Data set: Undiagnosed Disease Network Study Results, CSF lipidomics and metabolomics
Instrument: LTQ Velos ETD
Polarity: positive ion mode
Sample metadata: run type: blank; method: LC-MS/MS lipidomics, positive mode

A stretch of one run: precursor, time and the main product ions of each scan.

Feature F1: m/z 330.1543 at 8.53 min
	145.1354/147
	186.0539/268
	207.0413/999
	228.2039/91
	244.9955/225
	252.9863/155
	268.2524/342
	269.2788/298
	271.1922/139
	272.2454/213
	284.1654/120
	288.0486/93
	312.1383/255
	313.1573/520

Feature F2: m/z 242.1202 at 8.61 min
	81.0567/117
	156.1402/172
	164.0555/146
	167.9625/119
	170.1489/320
	172.1663/130
	182.0960/542
	184.1435/127
	196.1314/412
	200.2290/252
	201.2216/108
	207.1446/111
	224.1445/999
	225.1314/211

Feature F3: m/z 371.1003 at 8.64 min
	149.0446/47
	266.9988/614
	268.9770/35
	281.0509/111
	285.0096/999
	299.0613/60
	339.0377/31
	355.0697/875

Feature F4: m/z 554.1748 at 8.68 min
	255.2202/101
	313.1400/292
	371.1134/516
	417.9351/116
	468.9802/280
	479.2327/84
	494.2343/186
	495.5089/98
	496.4555/124
	510.4870/84
	519.4277/157
	535.5291/75
	536.3517/475
	537.3168/999

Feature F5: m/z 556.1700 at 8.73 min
	264.1899/95
	371.1255/538
	371.9475/131
	372.9764/292
	471.1186/272
	493.0276/232
	494.1267/84
	495.4233/89
	496.1515/136
	498.1189/251
	537.5138/308
	538.6530/658
	539.3358/999
	547.3404/269

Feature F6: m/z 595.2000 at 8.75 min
	351.4337/180
	365.7332/158
	407.4318/177
	459.2280/160
	465.3051/228
	510.0856/450
	511.2748/168
	519.4255/195
	534.9132/436
	535.5547/285
	537.1864/310
	576.4681/586
	577.4166/999
	578.5323/277

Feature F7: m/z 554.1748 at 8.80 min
	313.3000/333
	329.2292/106
	357.3415/101
	371.1160/259
	422.2673/113
	469.0196/429
	493.7050/147
	494.3496/309
	496.2964/227
	519.0245/222
	535.7520/250
	536.5247/524
	537.3754/999
	545.4193/113

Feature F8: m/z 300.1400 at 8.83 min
	80.9642/113
	139.0163/105
	165.0607/197
	195.0154/121
	199.9449/372
	214.0699/175
	224.9259/110
	252.0226/117
	254.2336/172
	258.1712/140
	263.9989/111
	272.2831/312
	282.1219/898
	283.1098/999

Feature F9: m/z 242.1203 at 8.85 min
	137.1406/179
	151.0990/277
	154.1299/71
	180.0931/187
	182.1519/801
	183.0827/335
	184.1337/430
	200.2209/384
	201.1545/77
	206.2162/418
	207.1230/322
	207.9922/114
	223.9933/999
	225.0859/857

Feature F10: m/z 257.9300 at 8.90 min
	83.1112/50
	121.0702/73
	123.1530/108
	138.1777/115
	159.0918/56
	197.2465/68
	199.1467/60
	201.0529/64
	212.0296/55
	213.2632/80
	222.1328/80
	224.2293/71
	240.2275/326
	241.2675/999

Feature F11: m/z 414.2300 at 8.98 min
	269.1688/202
	278.2332/151
	301.1509/895
	302.2479/357
	327.0710/287
	329.0127/532
	329.9444/152
	350.9979/211
	357.2646/862
	379.1725/182
	395.3882/307
	396.2630/934
	397.3216/999
	406.2710/321

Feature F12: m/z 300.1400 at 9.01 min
	151.1930/200
	164.8876/155
	168.1824/146
	175.1690/102
	195.0879/267
	206.8824/193
	208.1013/115
	212.2185/158
	239.1244/82
	240.1640/319
	254.0608/90
	265.1205/166
	282.2209/912
	283.1651/999

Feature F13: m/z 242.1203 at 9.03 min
	80.9873/97
	134.1082/103
	142.0391/190
	143.9868/71
	157.1574/96
	170.1752/79
	171.9666/87
	182.0137/816
	183.0993/70
	199.9659/443
	201.0829/157
	214.2641/195
	224.1035/999
	224.9875/190

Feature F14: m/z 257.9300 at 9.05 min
	137.0765/98
	158.0995/63
	160.1809/99
	162.8806/67
	179.0168/77
	195.1959/103
	198.0570/264
	198.9734/213
	211.2603/75
	212.1344/190
	227.7993/95
	237.9436/67
	239.9825/791
	241.0414/999

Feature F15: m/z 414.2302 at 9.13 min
	255.0131/166
	282.1429/170
	301.0456/598
	326.9807/203
	328.9226/545
	351.0475/319
	355.9708/171
	357.1098/942
	378.0172/188
	379.0620/220
	395.2612/185
	396.2309/822
	397.1993/999
	405.8932/223

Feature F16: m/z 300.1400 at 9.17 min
	109.0182/91
	136.0365/69
	200.0746/83
	212.2618/144
	214.1264/91
	228.7580/96
	239.0710/74
	240.2153/66
	245.0569/65
	258.1080/141
	264.2217/70
	272.3161/76
	282.2014/541
	283.2413/999

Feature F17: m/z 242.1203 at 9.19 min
	81.0613/79
	98.1335/140
	140.1873/143
	164.1136/183
	168.9915/126
	179.1815/199
	182.2283/529
	183.1326/149
	196.0651/348
	200.2182/263
	207.2020/138
	222.8822/75
	224.1404/999
	225.1240/584

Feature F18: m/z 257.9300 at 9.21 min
	145.0104/66
	147.0980/75
	157.1912/82
	159.1403/53
	181.1143/70
	196.9284/74
	212.1909/187
	213.2262/152
	216.2640/61
	217.1359/53
	222.8689/61
	233.1563/64
	240.1803/497
	241.2393/999

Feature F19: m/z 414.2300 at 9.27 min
	282.1373/174
	301.1063/771
	302.2157/440
	328.9218/366
	329.9139/136
	340.1078/193
	350.9901/212
	354.2386/292
	356.2969/161
	357.1129/822
	395.2991/378
	396.1847/813
	397.2366/999
	405.3812/255

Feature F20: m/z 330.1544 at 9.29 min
	186.0986/286
	198.0658/89
	207.1021/999
	245.1691/138
	246.2214/68
	253.1164/91
	268.3348/235
	269.2019/248
	270.1698/201
	272.0821/117
	287.1486/79
	288.1826/79
	312.1771/437
	313.0780/324

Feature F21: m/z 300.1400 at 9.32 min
	114.0527/104
	142.9049/146
	154.8214/174
	200.2424/186
	212.1644/118
	214.9933/148
	223.1130/83
	227.1543/117
	238.1577/153
	258.0683/153
	273.0808/123
	282.1764/900
	283.1199/999
	291.7383/151

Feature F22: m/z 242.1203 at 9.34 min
	126.0290/115
	144.9267/140
	158.9991/144
	168.1413/111
	169.0939/159
	182.0891/999
	195.1874/141
	196.1480/301
	200.0713/498
	206.0762/290
	209.9811/323
	223.0927/121
	224.0910/903
	225.0356/928

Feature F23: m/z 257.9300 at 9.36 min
	158.1449/142
	170.1430/130
	182.0718/92
	185.9975/109
	197.1072/160
	198.0841/365
	211.1028/95
	213.1046/236
	214.9309/93
	217.0145/131
	222.9983/97
	226.1323/99
	239.1563/215
	241.0313/999

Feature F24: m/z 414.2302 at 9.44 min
	277.9525/147
	297.2348/152
	301.1001/999
	302.1420/217
	326.2190/187
	329.0101/680
	339.0490/170
	356.2394/203
	357.1587/975
	378.2898/236
	379.2378/153
	395.6885/530
	396.3742/535
	397.2127/697

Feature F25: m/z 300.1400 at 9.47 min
	138.0680/63
	167.9410/80
	171.1130/61
	176.1377/70
	200.1474/52
	211.8279/155
	239.1526/142
	240.0844/242
	240.9318/83
	242.2334/154
	258.1865/105
	272.2258/125
	282.2910/398
	283.1239/999

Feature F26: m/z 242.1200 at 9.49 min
	135.0677/91
	140.1819/94
	142.1703/59
	154.1548/49
	163.0521/48
	168.1362/92
	169.1326/95
	180.1389/144
	182.0359/451
	200.0025/138
	214.1909/91
	223.1450/301
	224.2220/999
	225.2026/577

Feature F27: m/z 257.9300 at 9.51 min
	100.0534/64
	180.8417/54
	186.2407/144
	197.1760/95
	198.0835/117
	199.9688/60
	212.0865/120
	213.0342/72
	214.9477/132
	223.0757/79
	225.9321/62
	230.0877/62
	239.9995/474
	241.0600/999

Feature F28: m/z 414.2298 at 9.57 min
	189.0157/12
	301.1407/49
	302.1448/9
	328.8336/61
	414.2308/999

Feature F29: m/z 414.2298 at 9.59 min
	137.0485/224
	255.0512/226
	282.1615/153
	301.1085/999
	302.2575/139
	326.8157/174
	328.8033/516
	329.8167/154
	354.0699/236
	357.0962/868
	395.3766/216
	396.2759/708
	397.2584/772
	405.3573/190

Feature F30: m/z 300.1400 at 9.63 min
	106.1090/131
	114.0325/157
	154.1033/92
	212.1757/104
	223.0952/85
	234.2462/127
	240.2473/217
	241.1238/112
	242.2487/152
	245.1495/119
	254.0752/184
	265.0679/552
	282.1553/926
	283.1888/999

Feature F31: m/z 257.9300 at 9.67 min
	95.1209/65
	146.8495/133
	149.0183/97
	167.0567/125
	181.1476/104
	197.1216/104
	198.2480/106
	199.0938/57
	208.1152/65
	215.1007/138
	216.1083/57
	226.1629/54
	240.0396/999
	241.1761/792

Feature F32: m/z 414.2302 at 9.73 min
	171.0056/7
	189.0156/10
	301.1406/50
	302.1446/10
	328.8338/60
	414.2308/999

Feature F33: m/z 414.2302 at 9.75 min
	301.1586/119
	302.2117/91
	327.0699/26
	329.0212/81
	329.9434/26
	350.9117/26
	354.2206/30
	355.1750/35
	357.2620/151
	379.3896/38
	380.2280/21
	396.4174/101
	397.3066/122
	414.2349/999

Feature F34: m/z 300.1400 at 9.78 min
	167.9953/307
	186.0161/189
	212.1177/198
	224.1182/134
	224.9353/128
	225.9355/158
	239.8642/81
	241.0994/314
	242.1224/133
	254.2852/155
	264.1660/132
	265.1848/214
	270.9243/82
	283.1376/999

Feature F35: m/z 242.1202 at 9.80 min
	81.0553/66
	93.1181/62
	138.1475/50
	142.0782/45
	167.0176/46
	182.1775/635
	183.2022/145
	184.8781/185
	198.9984/117
	200.2403/93
	206.0236/160
	224.1429/999
	225.2607/360
	234.9482/111

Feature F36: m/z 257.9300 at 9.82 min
	91.1000/116
	146.9347/76
	155.0678/89
	173.0996/122
	183.0295/77
	200.0200/101
	202.2231/123
	212.0865/73
	215.0450/328
	223.1334/107
	229.1082/143
	239.2171/317
	240.2439/923
	241.1708/999

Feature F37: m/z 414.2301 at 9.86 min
	171.0050/8
	189.0154/14
	301.1405/56
	302.1439/12
	328.8337/67
	414.2307/999

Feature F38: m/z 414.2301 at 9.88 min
	278.1125/223
	283.2992/257
	284.1534/171
	301.1660/999
	302.2596/385
	327.1736/144
	329.0884/549
	330.0005/267
	351.0438/323
	354.0551/131
	357.2209/852
	395.4297/279
	396.3256/646
	397.2267/907

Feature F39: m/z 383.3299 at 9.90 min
	122.9997/41
	137.0471/43
	157.1060/59
	163.1293/35
	229.2265/37
	247.2404/43
	295.1758/40
	301.2368/36
	323.0778/114
	325.1826/56
	347.2041/42
	365.2704/530
	366.3241/63
	383.3327/999

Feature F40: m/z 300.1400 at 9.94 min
	141.9276/298
	165.0781/141
	168.2197/263
	202.2194/191
	207.1367/160
	215.0142/139
	239.9373/233
	241.0658/232
	242.1521/189
	244.1269/247
	254.2118/446
	255.2753/190
	265.2262/197
	283.1960/999

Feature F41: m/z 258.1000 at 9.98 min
	124.9229/95
	164.8715/52
	181.2259/79
	198.9997/57
	211.1076/62
	212.2062/64
	213.2083/99
	217.1024/123
	221.7410/54
	223.1896/52
	227.8174/67
	230.1073/93
	240.1881/461
	241.1246/999

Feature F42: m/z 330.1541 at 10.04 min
	168.9729/65
	186.0376/226
	207.1118/999
	245.0130/208
	248.1276/88
	254.1317/112
	268.2386/255
	269.1692/237
	270.1452/139
	270.9808/71
	272.0790/125
	295.0442/94
	312.3094/315
	313.1386/279

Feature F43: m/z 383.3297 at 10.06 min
	137.0802/47
	163.1183/51
	179.0859/40
	213.1338/39
	247.2212/37
	253.1571/40
	301.2208/77
	323.2502/179
	324.1803/39
	337.3389/37
	341.2950/41
	365.2989/486
	366.3323/51
	383.3266/999

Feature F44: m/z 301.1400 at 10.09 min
	137.0273/32
	165.0616/37
	205.1602/34
	226.9486/42
	240.1571/999
	240.9423/69
	242.0020/31
	243.1719/45
	245.1507/56
	255.3209/80
	259.1082/50
	282.1583/31
	283.1559/193
	284.2204/55

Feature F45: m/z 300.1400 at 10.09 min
	164.8934/290
	199.1322/128
	207.1066/184
	240.0296/459
	245.9331/102
	256.0800/113
	258.1004/132
	262.8358/101
	265.0016/165
	266.2971/110
	280.7360/166
	282.3188/798
	283.2154/999
	291.0694/130

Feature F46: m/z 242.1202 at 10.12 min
	74.0706/67
	121.1305/72
	122.1259/100
	149.0204/65
	155.1830/171
	171.1689/108
	182.0189/557
	183.0137/196
	184.0919/175
	196.1448/73
	200.0082/386
	214.1896/84
	224.1366/999
	225.1382/414

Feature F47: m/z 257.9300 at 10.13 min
	157.0887/74
	167.0536/213
	174.1567/72
	175.1442/132
	186.0786/70
	195.1779/75
	215.0183/197
	216.0138/112
	216.9631/115
	224.2289/190
	229.2261/229
	239.2462/372
	240.2167/999
	241.1850/742

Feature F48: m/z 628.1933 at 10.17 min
	206.9910/72
	222.9547/419
	224.8961/64
	354.9895/189
	370.9864/999
	389.0019/46
	415.2879/99
	445.0437/395
	542.9860/70
	567.7122/35
	592.9290/356
	609.2123/49
	610.3524/92
	611.2167/112

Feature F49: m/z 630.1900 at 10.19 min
	223.0782/575
	224.1179/237
	225.1167/344
	355.1414/261
	357.1707/362
	371.0941/762
	372.2170/515
	373.1046/999
	446.0947/250
	447.1556/756
	545.2359/231
	595.2332/610
	611.4864/280
	612.6587/435

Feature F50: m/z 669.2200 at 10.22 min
	328.9499/326
	357.2584/470
	533.0430/286
	575.8944/204
	584.0556/999
	606.6724/193
	608.6167/235
	609.4197/403
	611.4156/212
	632.8443/235
	637.5454/198
	650.5497/351
	651.3815/859
	652.4390/213

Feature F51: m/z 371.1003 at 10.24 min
	149.0448/66
	266.9987/641
	268.9778/45
	281.0505/140
	285.0094/999
	299.0607/50
	339.0391/40
	355.0694/991

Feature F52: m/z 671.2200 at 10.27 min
	481.4234/171
	534.9819/341
	550.7073/212
	556.4027/346
	583.3730/287
	586.0609/999
	586.9677/225
	611.2934/466
	612.6581/198
	613.3297/299
	625.0736/319
	652.6075/331
	653.3358/507
	654.4324/736

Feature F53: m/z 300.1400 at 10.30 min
	125.0894/159
	138.0659/83
	164.9550/195
	168.1618/142
	208.9948/95
	238.2426/118
	239.9211/407
	241.0604/223
	244.1741/83
	254.2822/104
	258.1601/160
	272.2005/91
	282.2762/955
	283.2618/999

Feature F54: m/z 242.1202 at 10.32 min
	120.0886/97
	128.1177/85
	154.1413/64
	168.9687/218
	182.0471/741
	184.1402/108
	196.1741/142
	199.1009/67
	200.1437/419
	206.1939/184
	213.1425/97
	214.2556/77
	224.1244/860
	225.1081/999

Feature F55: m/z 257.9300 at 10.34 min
	124.9629/110
	158.0433/129
	169.0903/107
	186.0046/92
	197.0436/90
	198.0352/175
	198.9734/88
	211.0819/104
	212.1278/199
	215.9685/114
	229.2169/109
	239.0867/331
	240.3031/281
	241.2353/999

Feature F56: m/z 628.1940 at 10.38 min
	102.0910/525
	133.0862/999
	244.1538/928
	290.1688/295
	300.8331/332
	328.8353/656
	332.7466/352
	452.8663/319
	482.0187/326
	526.7229/555
	535.0535/317
	544.7525/290
	581.9597/288
	582.3749/317

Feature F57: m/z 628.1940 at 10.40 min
	244.1236/156
	326.2953/230
	371.0708/201
	415.1320/780
	444.0631/173
	492.8733/150
	496.3772/148
	542.9682/569
	568.0972/308
	570.2253/202
	593.3398/229
	609.3530/195
	610.3242/999
	611.3570/832

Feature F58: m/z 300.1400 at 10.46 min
	157.1647/29
	164.8938/31
	168.0055/38
	168.9525/66
	219.8750/31
	222.2246/30
	240.1081/73
	241.2185/66
	242.0363/35
	254.1842/56
	271.2539/45
	282.3267/263
	283.1317/432
	300.1424/999

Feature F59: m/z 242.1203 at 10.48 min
	80.9655/89
	109.1337/93
	127.0057/115
	137.0515/109
	142.0174/181
	159.0661/89
	171.1744/119
	177.9836/167
	182.1364/715
	196.1384/130
	198.0985/98
	224.2244/999
	225.0660/379
	225.8027/120

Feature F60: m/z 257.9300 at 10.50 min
	85.1116/103
	123.0990/79
	142.1430/61
	155.9742/73
	183.1912/138
	197.9885/102
	198.9977/76
	215.1087/103
	216.1883/119
	216.9806/73
	239.1206/488
	240.1178/420
	241.1913/999
	242.0236/77

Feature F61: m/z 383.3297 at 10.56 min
	151.0055/68
	163.1078/99
	191.1258/68
	247.0091/113
	253.1801/89
	266.9202/67
	271.2722/90
	295.1387/119
	298.8769/78
	309.2354/110
	323.0834/660
	324.2436/89
	365.2950/999
	366.2729/107

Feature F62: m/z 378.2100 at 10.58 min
	99.0896/297
	113.0530/195
	115.0965/246
	123.0234/182
	140.8430/152
	248.3042/200
	292.9783/288
	318.0768/315
	319.1769/152
	320.1389/237
	332.1109/176
	337.1492/389
	360.2471/999
	361.3132/435

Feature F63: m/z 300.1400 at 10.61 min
	82.0989/177
	83.0886/217
	114.0147/168
	125.1257/296
	147.9044/131
	164.8571/217
	177.9551/244
	189.9773/170
	200.1245/324
	226.2006/257
	240.2943/203
	257.9312/137
	259.0320/160
	283.2591/999

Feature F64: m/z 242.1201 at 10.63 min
	80.9518/143
	123.0524/440
	134.1602/87
	143.9542/95
	171.0826/113
	182.1210/999
	183.1545/336
	184.1178/117
	195.2288/171
	198.1750/193
	200.0058/672
	205.0558/141
	206.2024/323
	225.1919/778

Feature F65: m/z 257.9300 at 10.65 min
	137.9324/77
	151.0131/63
	153.0968/67
	159.9464/94
	169.1285/86
	171.1442/70
	183.1040/78
	197.0654/176
	198.0377/165
	201.1543/101
	214.9977/119
	230.2281/118
	240.0793/593
	241.1331/999

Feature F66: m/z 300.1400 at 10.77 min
	108.0538/170
	119.9960/95
	168.0526/352
	192.2309/89
	199.1719/174
	209.1743/122
	240.2134/94
	241.9778/112
	243.0910/100
	254.0930/184
	265.2153/123
	266.1803/120
	282.1800/999
	283.1533/972

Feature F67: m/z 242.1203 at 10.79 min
	83.9628/92
	127.0141/148
	167.9448/67
	170.0533/99
	182.0458/738
	183.1525/100
	195.1998/83
	196.1507/145
	200.0784/130
	211.1916/78
	214.2348/231
	224.1669/999
	225.2152/503
	226.1396/108

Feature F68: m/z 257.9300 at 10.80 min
	139.0827/91
	157.0675/86
	167.9552/146
	186.0754/78
	196.0406/139
	197.1295/448
	198.0395/99
	198.9297/233
	213.1476/92
	215.0276/272
	223.0821/162
	228.1067/103
	240.2287/557
	241.1564/999

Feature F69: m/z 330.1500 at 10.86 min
	186.1694/276
	187.0756/85
	207.1198/999
	245.1546/117
	255.1471/78
	258.2801/90
	267.2160/111
	268.2414/281
	270.2737/109
	272.3383/207
	285.0169/144
	294.2641/114
	312.2649/322
	313.1564/311

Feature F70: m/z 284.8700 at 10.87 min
	125.0002/7
	160.9771/7
	164.9208/39
	197.0801/6
	204.9040/12
	211.0924/6
	222.9687/7
	284.8698/999

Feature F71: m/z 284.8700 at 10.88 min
	123.1037/229
	181.0905/111
	195.2367/144
	197.0793/174
	203.0532/119
	224.2147/271
	225.1785/396
	227.2021/140
	229.2102/167
	236.8802/110
	241.9033/159
	243.1848/181
	266.2377/197
	267.1806/999

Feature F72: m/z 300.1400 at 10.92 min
	141.0988/180
	161.0759/390
	173.0978/439
	178.0181/232
	188.0864/171
	221.1665/207
	240.1506/484
	240.9797/195
	242.1368/216
	254.2154/258
	265.2804/169
	282.3381/544
	283.2116/999
	283.8145/165

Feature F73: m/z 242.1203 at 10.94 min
	168.0917/90
	168.9099/60
	170.1684/69
	182.1286/715
	183.1076/120
	198.2152/111
	199.1490/110
	200.1244/162
	210.1792/92
	212.0887/119
	213.1497/79
	214.1885/106
	224.1044/999
	225.0920/453

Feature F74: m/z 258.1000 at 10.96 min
	128.0188/72
	137.0855/56
	140.1038/70
	171.0131/83
	175.1070/83
	186.1728/65
	198.1867/346
	214.1385/63
	216.1020/93
	216.9802/88
	222.1157/67
	223.0321/64
	239.2254/52
	241.1806/999

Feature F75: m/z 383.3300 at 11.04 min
	123.0319/117
	136.9188/92
	157.0760/96
	247.1273/90
	253.0788/192
	285.0625/90
	295.1265/107
	301.1553/76
	323.1103/384
	324.0228/122
	325.2622/84
	347.2878/101
	365.2361/999
	366.3139/199

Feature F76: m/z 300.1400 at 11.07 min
	167.1227/58
	205.0583/70
	207.1048/90
	209.1662/167
	214.9553/80
	234.2513/96
	237.9195/87
	240.1982/385
	242.2365/178
	258.1861/81
	264.2828/135
	265.2810/208
	282.2159/168
	283.1568/999

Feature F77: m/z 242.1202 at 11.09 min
	122.0641/103
	127.0948/72
	156.9794/69
	168.2198/69
	172.1632/66
	180.2314/83
	182.0949/528
	183.0021/102
	192.0023/78
	196.1598/158
	200.1892/137
	206.0775/86
	224.2281/999
	225.2015/712

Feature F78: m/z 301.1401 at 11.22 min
	171.0544/42
	173.1898/39
	206.8899/33
	217.1354/44
	240.2178/999
	240.9709/68
	245.0384/68
	255.0580/120
	259.1120/34
	283.1454/98
	284.2163/92

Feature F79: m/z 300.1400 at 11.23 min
	98.8912/87
	167.0292/123
	180.1287/115
	206.0978/128
	212.1971/203
	223.1552/112
	237.1598/94
	240.2195/346
	253.1872/144
	257.1229/247
	265.2023/91
	282.2924/442
	283.2021/999
	283.9102/151

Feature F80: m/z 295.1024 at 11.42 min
	99.0665/314
	109.1011/628
	123.0795/465
	137.0953/475
	142.9853/369
	149.1330/999
	200.9033/797
	207.1007/731
	225.9365/327
	237.1092/784
	241.2847/292
	277.1386/488
	277.2148/774

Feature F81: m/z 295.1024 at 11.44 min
	122.9591/141
	149.0663/142
	163.0976/93
	182.9383/485
	195.1354/95
	206.9813/119
	213.1361/90
	235.1696/140
	237.1007/114
	249.2376/87
	253.2356/111
	259.2356/111
	277.1601/999
	278.2454/93

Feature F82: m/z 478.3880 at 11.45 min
	343.1182/158
	357.1620/185
	391.2837/424
	392.8617/207
	393.8846/116
	419.2069/137
	420.2966/138
	435.2921/84
	436.2988/127
	443.3571/144
	460.1729/999
	461.2481/622
	467.6727/118
	470.1660/105

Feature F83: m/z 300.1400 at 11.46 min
	114.0896/61
	135.1401/62
	145.0195/86
	169.1845/58
	173.0685/143
	232.2775/61
	238.1108/73
	240.1302/174
	241.0203/56
	244.2867/80
	255.3098/50
	272.1035/72
	282.2607/589
	283.1147/999

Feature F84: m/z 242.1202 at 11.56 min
	142.0626/63
	153.9538/223
	167.1573/46
	167.9812/60
	182.1681/999
	184.0121/126
	196.1603/110
	199.0740/45
	199.9514/205
	200.7807/103
	206.0794/119
	214.1780/118
	224.1820/694
	225.1077/210

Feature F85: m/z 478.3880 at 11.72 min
	341.9648/141
	343.1066/276
	349.1379/109
	357.1835/115
	391.0396/544
	393.0276/229
	405.1473/115
	418.2376/336
	419.3513/238
	432.3944/111
	436.3867/119
	460.1813/999
	461.2668/641
	462.3494/115

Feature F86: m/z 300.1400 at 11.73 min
	100.0019/124
	111.1378/104
	144.1420/128
	164.8759/142
	214.9288/138
	226.0853/132
	228.1963/88
	240.0497/304
	242.1415/180
	255.1828/91
	258.2192/202
	265.2689/207
	267.1679/88
	283.1160/999

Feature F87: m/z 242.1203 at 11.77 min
	81.0460/122
	127.9913/112
	137.1552/101
	157.0142/109
	182.1114/670
	183.0544/392
	195.7968/203
	198.9583/132
	200.2478/321
	200.9247/117
	206.2610/142
	214.1654/194
	224.1771/999
	224.9068/258

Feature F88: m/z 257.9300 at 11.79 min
	134.8349/125
	152.9611/114
	185.9788/92
	198.1304/208
	199.0522/74
	211.0682/111
	213.2577/179
	220.0721/84
	229.1704/73
	230.1963/74
	239.2448/151
	240.1603/586
	241.2194/999
	243.2690/125

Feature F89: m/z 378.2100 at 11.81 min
	99.0673/310
	113.0049/122
	115.0778/204
	123.0467/280
	141.1469/157
	246.1496/123
	288.1482/140
	314.8930/150
	318.0357/316
	337.1578/212
	341.9988/126
	352.2877/143
	360.2672/999
	361.2261/695

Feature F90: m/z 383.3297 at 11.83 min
	156.9835/127
	163.1507/99
	239.1456/89
	247.1797/116
	253.1324/183
	271.1351/91
	295.1032/90
	309.1400/97
	322.9805/354
	324.1395/123
	325.2350/121
	347.0788/122
	365.2028/999
	366.1518/101

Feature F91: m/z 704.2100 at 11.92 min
	357.1125/280
	371.1903/492
	372.0913/253
	373.0826/318
	429.1414/280
	430.0810/261
	431.1529/609
	445.1230/396
	446.1255/367
	447.0851/895
	619.2615/228
	668.3961/280
	669.0967/999
	686.5497/281
